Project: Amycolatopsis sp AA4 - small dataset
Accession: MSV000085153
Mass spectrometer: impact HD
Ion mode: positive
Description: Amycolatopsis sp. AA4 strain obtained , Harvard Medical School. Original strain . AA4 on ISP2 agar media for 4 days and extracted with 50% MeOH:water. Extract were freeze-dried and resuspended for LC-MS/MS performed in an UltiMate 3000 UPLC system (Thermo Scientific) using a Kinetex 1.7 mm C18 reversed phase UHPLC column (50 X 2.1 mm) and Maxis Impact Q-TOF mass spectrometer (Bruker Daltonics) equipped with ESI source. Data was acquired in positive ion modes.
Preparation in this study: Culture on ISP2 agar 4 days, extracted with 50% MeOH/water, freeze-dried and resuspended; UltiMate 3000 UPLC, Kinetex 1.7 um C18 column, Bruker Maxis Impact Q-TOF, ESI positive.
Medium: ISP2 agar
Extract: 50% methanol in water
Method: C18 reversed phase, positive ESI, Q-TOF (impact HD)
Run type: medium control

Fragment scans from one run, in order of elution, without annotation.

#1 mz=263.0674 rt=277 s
140.026 [10] / 141.028 [1] / 167.039 [100]
168.042 [11] / 185.051 [71] / 186.055 [7]
195.037 [2] / 213.048 [4] / 263.066 [3]

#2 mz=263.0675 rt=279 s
140.027 [11] / 141.027 [1] / 167.039 [100]
168.041 [9] / 185.051 [60] / 186.054 [6]
195.038 [3] / 213.047 [2] / 263.068 [2]

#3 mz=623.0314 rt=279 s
289.932 [6] / 290.915 [5] / 331.944 [7]
351.951 [5] / 353.943 [4] / 373.956 [4]
393.965 [18] / 395.959 [4] / 413.972 [10]
415.964 [9] / 455.985 [18] / 475.988 [19]
477.985 [33] / 495.995 [4] / 540.004 [94]
541.006 [11] / 558.017 [26] / 623.031 [100]

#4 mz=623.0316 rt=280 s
289.931 [6] / 290.915 [5] / 331.940 [8]
351.956 [6] / 373.954 [4] / 393.965 [21]
413.969 [12] / 415.964 [12] / 455.984 [17]
457.976 [4] / 475.988 [15] / 477.984 [32]
478.976 [4] / 540.003 [81] / 541.009 [7]
558.016 [25] / 623.032 [100]

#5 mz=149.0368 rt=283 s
77.008 [34] / 78.011 [4] / 84.014 [3]
95.021 [16] / 96.024 [4] / 105.007 [100]
106.012 [10] / 149.037 [15]

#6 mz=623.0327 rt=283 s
309.945 [4] / 331.946 [7] / 333.940 [4]
337.094 [37] / 338.099 [8] / 351.950 [7]
393.964 [20] / 413.969 [8] / 415.967 [8]
455.981 [15] / 457.982 [4] / 475.988 [14]
477.984 [28] / 478.985 [5] / 540.005 [73]
541.007 [8] / 558.014 [25] / 623.032 [100]

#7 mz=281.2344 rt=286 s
81.040 [7] / 84.050 [5] / 93.042 [5]
95.023 [5] / 95.057 [18] / 105.043 [12]
109.074 [8] / 123.091 [6] / 129.076 [7]
133.041 [100] / 133.080 [4] / 151.089 [5]
225.157 [5]

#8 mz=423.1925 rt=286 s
95.058 [4] / 105.006 [10] / 110.008 [10]
123.016 [7] / 159.095 [4] / 173.038 [16]
191.124 [4] / 205.106 [4] / 210.067 [6]
219.120 [9] / 251.152 [5] / 279.148 [4]
283.118 [4] / 283.177 [4] / 343.144 [4]
365.099 [4] / 421.284 [4] / 423.193 [100]

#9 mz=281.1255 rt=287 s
67.021 [7] / 69.038 [6] / 79.024 [6]
91.026 [8] / 93.041 [11] / 95.055 [15]
105.042 [26] / 107.058 [10] / 120.054 [7]
133.041 [100] / 134.044 [14] / 136.055 [7]
142.054 [6] / 149.112 [8] / 161.111 [6]
163.091 [6] / 201.030 [6] / 227.125 [6]

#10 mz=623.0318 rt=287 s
289.930 [6] / 290.915 [4] / 331.943 [9]
351.952 [6] / 393.963 [17] / 413.970 [9]
415.965 [14] / 455.982 [15] / 457.977 [7]
475.989 [19] / 477.983 [36] / 540.005 [95]
541.007 [10] / 558.017 [24] / 623.031 [100]

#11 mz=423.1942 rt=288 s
110.008 [8] / 123.017 [11] / 129.077 [7]
135.057 [7] / 135.092 [8] / 191.122 [13]
205.101 [7] / 210.068 [10] / 219.119 [14]
223.151 [8] / 241.108 [19] / 251.147 [14]
252.152 [8] / 269.103 [10] / 279.144 [7]
421.246 [6] / 421.287 [14] / 423.193 [100]

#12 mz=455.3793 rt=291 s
70.035 [12] / 81.040 [11] / 95.056 [12]
97.072 [8] / 109.074 [11] / 116.045 [34]
140.044 [87] / 158.058 [18] / 217.070 [17]
281.165 [14] / 309.161 [11] / 327.172 [14]
345.184 [9] / 378.287 [14] / 396.307 [38]
397.306 [8] / 453.316 [8] / 455.380 [100]

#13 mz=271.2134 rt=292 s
67.022 [23] / 81.040 [32] / 83.055 [8]
91.024 [3] / 93.041 [8] / 95.023 [4]
95.057 [100] / 96.061 [8] / 97.070 [4]
107.057 [3] / 109.075 [41] / 123.058 [4]
123.092 [13] / 133.076 [4] / 137.108 [8]
163.091 [3] / 186.203 [6] / 207.197 [3]

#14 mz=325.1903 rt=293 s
85.000 [7] / 105.042 [13] / 107.024 [5]
109.075 [6] / 111.017 [12] / 121.076 [5]
131.061 [5] / 149.073 [5] / 153.033 [20]
163.089 [7] / 165.032 [8] / 181.030 [9]
181.103 [10] / 191.088 [17] / 209.100 [100]
210.103 [9] / 219.087 [5] / 237.096 [23]

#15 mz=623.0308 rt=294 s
289.934 [6] / 291.929 [4] / 331.945 [9]
333.945 [4] / 351.953 [7] / 393.965 [15]
413.972 [8] / 415.964 [9] / 455.984 [15]
475.987 [16] / 477.986 [26] / 478.983 [4]
540.004 [73] / 541.009 [9] / 558.013 [27]
623.029 [100]

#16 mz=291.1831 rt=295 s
91.024 [7] / 95.054 [13] / 105.046 [7]
109.074 [7] / 121.077 [9] / 123.095 [6]
149.110 [7] / 161.074 [12] / 177.072 [5]
203.088 [12] / 216.077 [5] / 219.118 [6]
219.197 [9] / 233.137 [14] / 234.140 [10]
242.235 [9] / 249.170 [100] / 250.174 [24]

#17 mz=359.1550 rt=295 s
91.025 [10] / 105.042 [100] / 106.046 [11]
191.066 [20] / 204.074 [21] / 217.085 [33]
218.055 [28] / 219.063 [19] / 219.101 [14]
232.072 [23] / 245.080 [78] / 246.084 [12]
280.111 [11] / 281.119 [17] / 295.135 [16]
305.119 [17] / 323.133 [40] / 324.136 [9]

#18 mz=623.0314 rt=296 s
125.966 [4] / 289.933 [4] / 290.914 [4]
331.944 [7] / 351.949 [6] / 393.962 [14]
413.972 [9] / 415.965 [9] / 455.984 [11]
457.976 [5] / 475.988 [13] / 477.985 [24]
478.981 [4] / 540.004 [73] / 541.003 [10]
558.016 [29] / 559.019 [4] / 623.031 [100]

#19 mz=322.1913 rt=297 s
140.043 [4] / 143.062 [100] / 144.067 [4]
155.063 [17] / 157.079 [14] / 158.081 [4]
171.097 [12] / 181.080 [16] / 185.112 [18]
195.093 [3] / 199.093 [45] / 203.091 [3]
213.110 [22] / 214.115 [4] / 241.105 [5]
245.139 [7] / 259.119 [6] / 305.122 [3]

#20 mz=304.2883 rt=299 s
91.025 [100] / 92.028 [6] / 129.046 [1]
143.062 [8] / 144.065 [1] / 157.080 [9]
158.084 [1] / 171.097 [2] / 185.113 [4]
193.139 [2] / 212.220 [97] / 213.110 [4]
213.223 [13] / 214.228 [2] / 241.108 [1]
304.288 [74]

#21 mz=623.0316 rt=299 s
289.934 [5] / 329.948 [4] / 331.943 [9]
351.947 [8] / 393.962 [14] / 413.973 [10]
415.965 [11] / 420.306 [6] / 455.984 [15]
457.979 [5] / 475.990 [13] / 477.984 [29]
478.983 [4] / 540.003 [88] / 541.004 [8]
558.014 [25] / 559.019 [5] / 623.032 [100]

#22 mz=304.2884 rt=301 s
69.037 [5] / 91.026 [89] / 92.028 [12]
95.058 [6] / 98.948 [8] / 105.042 [11]
123.055 [5] / 133.075 [6] / 137.075 [7]
143.062 [47] / 157.080 [19] / 171.058 [5]
185.114 [7] / 186.125 [5] / 212.219 [100]
213.113 [14] / 213.221 [13] / 304.288 [73]

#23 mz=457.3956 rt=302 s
70.033 [5] / 71.018 [2] / 83.055 [2]
97.073 [2] / 112.049 [7] / 114.028 [3]
116.044 [47] / 117.047 [3] / 121.074 [2]
140.045 [2] / 158.059 [27] / 175.124 [2]
334.301 [2] / 380.308 [19] / 381.311 [4]
398.320 [38] / 399.324 [9] / 457.395 [100]

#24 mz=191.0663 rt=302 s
107.056 [7] / 135.018 [5] / 165.047 [42]
189.051 [100] / 191.065 [41]

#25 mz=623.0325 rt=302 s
289.932 [7] / 290.912 [4] / 331.946 [7]
351.956 [7] / 393.963 [18] / 413.969 [13]
415.963 [10] / 455.983 [13] / 457.979 [5]
475.988 [19] / 477.985 [28] / 540.003 [79]
541.005 [6] / 558.015 [25] / 623.032 [100]

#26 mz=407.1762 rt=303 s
81.040 [6] / 84.015 [7] / 105.042 [14]
107.059 [8] / 131.062 [7] / 140.045 [20]
148.999 [9] / 161.112 [6] / 215.048 [9]
251.132 [12] / 277.106 [8] / 297.174 [6]
317.194 [6] / 341.196 [7] / 361.269 [7]
389.252 [13] / 405.288 [8] / 407.175 [100]

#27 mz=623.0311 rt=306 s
287.935 [4] / 289.929 [4] / 311.937 [4]
331.946 [7] / 349.957 [4] / 351.955 [7]
393.963 [13] / 413.972 [10] / 415.967 [10]
455.983 [13] / 457.978 [6] / 475.989 [20]
477.987 [24] / 540.004 [87] / 541.008 [12]
558.017 [21] / 559.019 [5] / 623.032 [100]

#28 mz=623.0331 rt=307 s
289.929 [6] / 331.944 [8] / 351.125 [7]
351.952 [9] / 353.946 [5] / 393.965 [17]
395.956 [5] / 413.972 [11] / 415.968 [13]
455.980 [15] / 457.979 [5] / 475.994 [17]
477.985 [34] / 540.004 [82] / 541.008 [12]
558.017 [27] / 559.012 [5] / 623.031 [100]

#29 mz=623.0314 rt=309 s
89.031 [10] / 133.062 [11] / 177.091 [6]
233.174 [8] / 277.202 [11] / 289.931 [6]
331.943 [7] / 351.951 [5] / 393.964 [15]
413.969 [9] / 415.965 [8] / 455.981 [13]
475.991 [20] / 477.984 [25] / 540.004 [81]
541.006 [10] / 558.014 [22] / 623.032 [100]

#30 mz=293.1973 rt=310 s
81.039 [13] / 91.024 [9] / 93.041 [17]
95.021 [9] / 99.052 [8] / 105.042 [9]
107.058 [8] / 133.078 [10] / 137.073 [9]
147.095 [11] / 151.089 [28] / 161.075 [100]
161.110 [10] / 162.075 [10] / 179.127 [8]
203.087 [10] / 273.204 [7] / 293.197 [9]

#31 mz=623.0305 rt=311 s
331.944 [10] / 351.949 [8] / 353.947 [4]
393.964 [18] / 395.959 [4] / 413.969 [10]
415.969 [13] / 455.982 [14] / 457.978 [4]
475.988 [15] / 477.986 [24] / 478.985 [7]
540.005 [78] / 541.005 [10] / 558.015 [25]
623.032 [100]

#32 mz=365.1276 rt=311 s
95.058 [7] / 104.972 [13] / 105.045 [3]
121.074 [5] / 152.037 [3] / 171.095 [4]
243.085 [3] / 363.245 [5] / 365.126 [100]

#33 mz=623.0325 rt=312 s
269.924 [4] / 287.937 [5] / 289.934 [7]
291.923 [5] / 321.229 [6] / 331.943 [9]
351.950 [6] / 393.962 [15] / 413.972 [12]
415.965 [10] / 455.983 [22] / 457.983 [5]
475.990 [20] / 477.984 [29] / 540.004 [87]
541.003 [9] / 558.017 [33] / 623.031 [100]

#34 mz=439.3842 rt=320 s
83.055 [5] / 95.057 [4] / 97.073 [7]
111.090 [4] / 116.044 [7] / 121.076 [6]
135.092 [6] / 191.088 [17] / 247.226 [4]
265.238 [21] / 266.243 [5] / 334.301 [6]
336.315 [9] / 380.308 [100] / 381.311 [25]
382.315 [5] / 437.319 [8] / 439.384 [85]

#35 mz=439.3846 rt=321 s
95.056 [7] / 97.074 [7] / 107.060 [4]
116.044 [7] / 121.074 [5] / 140.047 [5]
191.087 [85] / 192.090 [13] / 227.184 [24]
228.189 [6] / 265.239 [16] / 266.242 [7]
334.304 [7] / 336.317 [8] / 380.308 [100]
381.311 [26] / 437.192 [5] / 439.384 [77]

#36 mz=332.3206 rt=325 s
91.025 [94] / 92.027 [6] / 94.045 [3]
109.074 [5] / 119.059 [3] / 137.106 [3]
232.124 [3] / 240.253 [100] / 241.254 [14]
330.324 [3] / 332.321 [88]

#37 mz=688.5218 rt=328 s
89.030 [51] / 90.036 [7] / 131.048 [4]
133.062 [100] / 134.065 [17] / 145.025 [7]
175.075 [6] / 177.091 [70] / 178.093 [5]
221.123 [13] / 265.152 [6] / 309.175 [4]
459.268 [5] / 503.302 [58] / 504.305 [16]
505.303 [6] / 527.179 [4] / 688.519 [26]

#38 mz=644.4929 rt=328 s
87.013 [3] / 89.030 [53] / 90.034 [7]
131.045 [5] / 133.061 [100] / 134.065 [5]
175.078 [4] / 177.092 [49] / 178.094 [4]
221.119 [12] / 265.149 [7] / 303.176 [5]
371.220 [6] / 415.246 [4] / 459.272 [47]
460.279 [11] / 461.281 [4] / 644.497 [8]

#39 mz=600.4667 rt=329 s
89.030 [41] / 117.066 [2] / 131.046 [6]
133.061 [100] / 134.067 [6] / 177.092 [35]
178.095 [2] / 221.124 [5] / 237.114 [2]
327.191 [4] / 343.209 [3] / 371.219 [6]
372.229 [2] / 415.248 [36] / 416.256 [6]
417.248 [3] / 419.182 [3] / 600.465 [5]

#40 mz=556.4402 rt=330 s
89.031 [43] / 90.034 [4] / 117.064 [2]
133.062 [100] / 134.064 [6] / 140.045 [3]
175.076 [3] / 177.092 [41] / 178.098 [3]
221.122 [6] / 239.136 [2] / 265.149 [1]
283.161 [5] / 327.189 [4] / 353.205 [1]
371.219 [51] / 372.223 [8] / 373.215 [2]

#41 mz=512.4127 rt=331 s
84.013 [3] / 89.031 [59] / 133.061 [100]
134.064 [12] / 140.045 [4] / 151.074 [3]
177.092 [26] / 178.096 [3] / 195.100 [5]
221.122 [5] / 239.131 [4] / 283.162 [8]
327.192 [49] / 328.198 [3] / 343.212 [6]
453.213 [3] / 509.276 [20] / 510.281 [14]

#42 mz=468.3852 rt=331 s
87.015 [3] / 89.031 [57] / 133.062 [100]
134.063 [4] / 140.043 [2] / 151.076 [2]
164.087 [2] / 177.092 [26] / 178.094 [3]
195.103 [7] / 221.123 [2] / 239.135 [8]
240.140 [2] / 283.162 [39] / 284.167 [7]
341.131 [2] / 343.213 [2] / 344.218 [2]

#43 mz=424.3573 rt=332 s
85.072 [5] / 87.018 [6] / 89.030 [92]
109.072 [5] / 133.061 [100] / 134.062 [9]
151.074 [20] / 177.089 [10] / 195.107 [10]
239.133 [80] / 241.138 [5] / 337.198 [7]
355.206 [9] / 365.097 [10] / 373.209 [9]

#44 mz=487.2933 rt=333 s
263.033 [38] / 264.036 [4] / 319.099 [70]
320.102 [15] / 321.099 [1] / 337.111 [2]
375.164 [100] / 376.168 [21] / 377.169 [3]
393.177 [2] / 431.229 [10] / 432.233 [3]

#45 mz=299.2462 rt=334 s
69.038 [22] / 71.054 [33] / 79.023 [37]
81.039 [100] / 83.055 [15] / 91.024 [16]
93.041 [20] / 95.057 [82] / 97.074 [33]
107.057 [37] / 109.074 [62] / 119.059 [17]
123.092 [46] / 133.078 [35] / 141.104 [85]
147.092 [23] / 163.125 [18] / 253.238 [16]

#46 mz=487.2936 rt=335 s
84.997 [1] / 140.045 [2] / 145.028 [5]
145.078 [1] / 203.038 [2] / 263.033 [37]
264.036 [5] / 319.098 [61] / 320.103 [10]
321.107 [2] / 337.110 [2] / 375.164 [100]
376.168 [21] / 377.166 [5] / 431.228 [6]
432.232 [3] / 485.312 [2] / 487.296 [2]

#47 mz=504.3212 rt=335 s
140.045 [3] / 145.028 [2] / 263.032 [11]
319.100 [45] / 320.102 [9] / 321.228 [13]
322.231 [6] / 343.214 [3] / 375.164 [100]
376.166 [31] / 377.171 [4] / 393.177 [2]
431.231 [31] / 432.236 [12] / 487.294 [16]
488.291 [5] / 501.241 [2] / 501.322 [2]

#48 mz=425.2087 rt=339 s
71.016 [5] / 81.004 [6] / 89.031 [6]
107.057 [6] / 131.059 [8] / 173.077 [7]
191.088 [87] / 281.122 [15] / 327.135 [6]
358.221 [12] / 365.095 [13] / 365.182 [38]
366.183 [10] / 425.207 [100]

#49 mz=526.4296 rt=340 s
85.071 [41] / 89.029 [76] / 105.041 [33]
177.092 [63] / 229.200 [82] / 256.246 [39]
317.204 [39] / 318.200 [51] / 319.217 [32]
347.091 [100] / 365.099 [80] / 523.322 [30]

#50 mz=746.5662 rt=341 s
87.014 [6] / 89.031 [46] / 117.067 [6]
131.048 [7] / 133.062 [100] / 134.065 [4]
175.076 [5] / 177.092 [34] / 178.099 [5]
221.123 [11] / 265.157 [6] / 317.196 [18]
327.194 [5] / 365.094 [5] / 547.329 [33]
548.335 [12] / 689.203 [5] / 746.555 [15]

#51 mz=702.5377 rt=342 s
87.013 [6] / 89.031 [39] / 90.035 [3]
117.064 [5] / 131.045 [3] / 133.062 [100]
134.065 [10] / 175.075 [7] / 177.092 [42]
178.096 [5] / 221.122 [8] / 223.136 [3]
239.134 [4] / 317.194 [5] / 459.276 [5]
503.303 [40] / 504.305 [11] / 702.537 [14]

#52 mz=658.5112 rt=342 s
87.014 [4] / 89.031 [51] / 117.067 [3]
131.047 [3] / 133.061 [100] / 134.066 [5]
177.092 [55] / 178.096 [5] / 221.123 [11]
265.150 [5] / 283.164 [2] / 309.177 [3]
317.196 [3] / 371.216 [4] / 415.249 [7]
459.275 [46] / 460.279 [10] / 658.512 [7]

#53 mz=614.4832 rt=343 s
89.031 [46] / 90.034 [4] / 131.046 [3]
133.061 [100] / 134.064 [7] / 177.092 [36]
178.096 [4] / 195.105 [3] / 221.121 [10]
239.134 [3] / 265.152 [4] / 309.177 [2]
317.194 [4] / 327.191 [6] / 371.215 [6]
415.247 [55] / 416.254 [10] / 614.486 [8]

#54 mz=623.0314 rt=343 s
311.940 [4] / 331.945 [5] / 351.953 [6]
393.963 [19] / 413.969 [10] / 415.970 [11]
455.983 [14] / 475.990 [20] / 477.986 [33]
478.977 [4] / 540.004 [76] / 541.010 [9]
558.014 [29] / 619.438 [55] / 620.442 [54]
621.443 [17] / 623.031 [100]

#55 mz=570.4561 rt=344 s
87.014 [2] / 89.030 [55] / 90.035 [2]
131.045 [2] / 133.062 [100] / 134.065 [9]
177.092 [36] / 178.095 [3] / 195.107 [2]
221.122 [7] / 239.133 [5] / 265.149 [1]
283.164 [5] / 327.190 [5] / 371.219 [52]
372.221 [11] / 373.223 [1] / 570.454 [3]

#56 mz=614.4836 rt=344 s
87.016 [6] / 89.031 [61] / 115.049 [4]
117.065 [7] / 133.061 [100] / 134.063 [9]
175.079 [3] / 177.091 [37] / 178.095 [3]
221.120 [14] / 309.179 [5] / 317.193 [4]
331.211 [4] / 371.218 [4] / 415.244 [36]
416.248 [11] / 437.189 [5] / 614.484 [7]

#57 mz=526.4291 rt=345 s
89.030 [55] / 90.034 [3] / 133.062 [100]
134.065 [5] / 135.071 [2] / 151.074 [1]
177.092 [34] / 178.096 [4] / 179.096 [1]
195.104 [2] / 221.120 [7] / 239.133 [7]
283.163 [5] / 327.190 [54] / 328.193 [10]
347.084 [1] / 365.097 [2] / 526.431 [2]

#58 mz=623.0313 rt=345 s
289.933 [5] / 331.945 [9] / 351.951 [6]
373.956 [5] / 393.962 [19] / 395.958 [5]
413.970 [16] / 415.964 [9] / 455.981 [16]
457.979 [5] / 475.987 [21] / 477.985 [29]
540.004 [83] / 541.009 [9] / 558.014 [30]
619.438 [8] / 620.442 [9] / 623.033 [100]

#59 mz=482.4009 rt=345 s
87.015 [3] / 89.030 [74] / 90.034 [3]
133.062 [100] / 134.065 [7] / 140.046 [2]
151.072 [4] / 177.092 [44] / 178.097 [5]
195.105 [12] / 221.123 [3] / 225.021 [2]
239.135 [14] / 240.143 [2] / 283.162 [77]
284.166 [5] / 285.162 [2] / 365.095 [3]

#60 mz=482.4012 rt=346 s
89.030 [85] / 90.035 [4] / 107.044 [2]
133.061 [100] / 134.065 [8] / 135.065 [2]
151.076 [3] / 177.092 [37] / 178.096 [3]
195.103 [8] / 221.121 [2] / 223.045 [2]
225.024 [2] / 239.133 [9] / 283.162 [57]
284.166 [8] / 299.047 [2] / 365.096 [2]

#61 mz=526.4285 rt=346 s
85.001 [4] / 89.030 [69] / 101.032 [3]
133.061 [100] / 134.065 [7] / 177.092 [32]
178.096 [3] / 195.105 [6] / 237.093 [2]
239.132 [6] / 265.147 [2] / 283.167 [3]
327.191 [38] / 328.195 [9] / 343.217 [5]
347.083 [5] / 365.099 [4] / 506.339 [2]

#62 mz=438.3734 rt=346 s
89.030 [68] / 90.034 [3] / 133.062 [100]
134.065 [4] / 140.046 [9] / 151.074 [8]
152.077 [2] / 174.993 [4] / 177.091 [23]
178.094 [3] / 191.089 [2] / 195.104 [14]
196.107 [2] / 231.064 [7] / 239.133 [65]
240.139 [5] / 261.116 [2] / 380.304 [2]

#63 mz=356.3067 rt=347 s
95.058 [5] / 100.047 [100] / 101.033 [6]
101.054 [8] / 118.058 [5] / 121.079 [4]
285.168 [4]

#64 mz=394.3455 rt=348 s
85.070 [6] / 89.030 [95] / 90.037 [5]
107.044 [5] / 123.056 [7] / 133.062 [100]
134.064 [6] / 151.074 [20] / 171.096 [5]
174.992 [5] / 177.092 [19] / 195.104 [69]
196.108 [16] / 231.062 [6] / 267.148 [12]
268.153 [5] / 285.161 [17] / 303.172 [24]

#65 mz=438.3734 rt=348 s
89.031 [100] / 109.074 [95] / 133.061 [96]
140.047 [40] / 177.073 [41] / 188.010 [59]
239.133 [44] / 247.230 [47] / 251.114 [42]
372.242 [82] / 380.329 [53] / 435.302 [65]
436.209 [41] / 436.312 [48]

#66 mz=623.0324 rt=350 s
269.920 [4] / 287.937 [4] / 290.915 [4]
331.942 [8] / 351.956 [4] / 393.964 [12]
413.974 [9] / 415.964 [12] / 455.983 [16]
457.983 [4] / 475.992 [17] / 477.987 [27]
478.978 [4] / 540.003 [81] / 541.008 [8]
558.016 [24] / 623.032 [100]

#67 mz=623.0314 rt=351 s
289.933 [8] / 290.914 [6] / 331.944 [11]
333.940 [5] / 351.951 [6] / 353.948 [6]
393.963 [24] / 413.973 [9] / 415.964 [14]
455.981 [20] / 457.977 [5] / 475.991 [16]
477.985 [37] / 540.005 [97] / 541.010 [10]
558.015 [33] / 559.015 [5] / 623.032 [100]

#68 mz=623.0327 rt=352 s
287.935 [4] / 289.934 [7] / 291.927 [4]
331.940 [7] / 351.948 [5] / 353.950 [4]
393.964 [19] / 395.956 [3] / 413.971 [11]
415.968 [9] / 455.982 [13] / 475.990 [13]
477.985 [23] / 540.003 [85] / 541.004 [9]
558.013 [22] / 559.015 [5] / 623.032 [100]

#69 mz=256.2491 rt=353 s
69.037 [2] / 83.056 [2] / 88.046 [12]
102.063 [5] / 109.074 [2] / 116.081 [5]
130.096 [3] / 144.117 [2] / 200.180 [3]
256.249 [100]

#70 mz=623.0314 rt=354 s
125.966 [4] / 269.922 [4] / 289.929 [5]
331.944 [8] / 351.951 [4] / 393.963 [15]
413.968 [9] / 415.965 [9] / 455.982 [13]
475.989 [17] / 477.985 [25] / 478.989 [6]
540.004 [80] / 541.009 [10] / 558.016 [26]
559.015 [4] / 623.032 [100]

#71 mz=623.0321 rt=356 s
269.924 [4] / 289.932 [5] / 291.929 [5]
331.945 [10] / 351.949 [6] / 393.962 [18]
395.961 [4] / 413.969 [10] / 415.965 [12]
455.984 [15] / 457.978 [6] / 475.992 [15]
477.984 [26] / 540.004 [82] / 541.008 [8]
558.016 [24] / 623.032 [100]

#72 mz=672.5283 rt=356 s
89.031 [50] / 90.033 [7] / 117.064 [4]
133.062 [100] / 135.062 [4] / 175.075 [6]
177.091 [41] / 178.097 [6] / 221.122 [11]
265.150 [5] / 309.178 [4] / 329.287 [4]
371.230 [7] / 397.237 [4] / 415.246 [7]
459.274 [44] / 460.274 [13] / 672.528 [11]

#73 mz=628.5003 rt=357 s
89.031 [40] / 117.062 [4] / 133.061 [100]
134.065 [10] / 175.076 [3] / 177.092 [41]
178.095 [4] / 197.208 [3] / 221.122 [10]
265.149 [3] / 327.192 [3] / 353.212 [2]
371.222 [7] / 415.246 [44] / 416.247 [13]
625.034 [3] / 625.362 [3] / 628.494 [7]

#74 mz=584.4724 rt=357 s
89.030 [35] / 117.064 [3] / 131.045 [3]
133.061 [100] / 134.065 [6] / 177.092 [30]
178.096 [2] / 179.094 [3] / 221.124 [3]
239.133 [4] / 283.163 [4] / 327.191 [7]
371.219 [50] / 372.223 [12] / 373.229 [3]
527.154 [8] / 528.155 [3] / 584.474 [3]
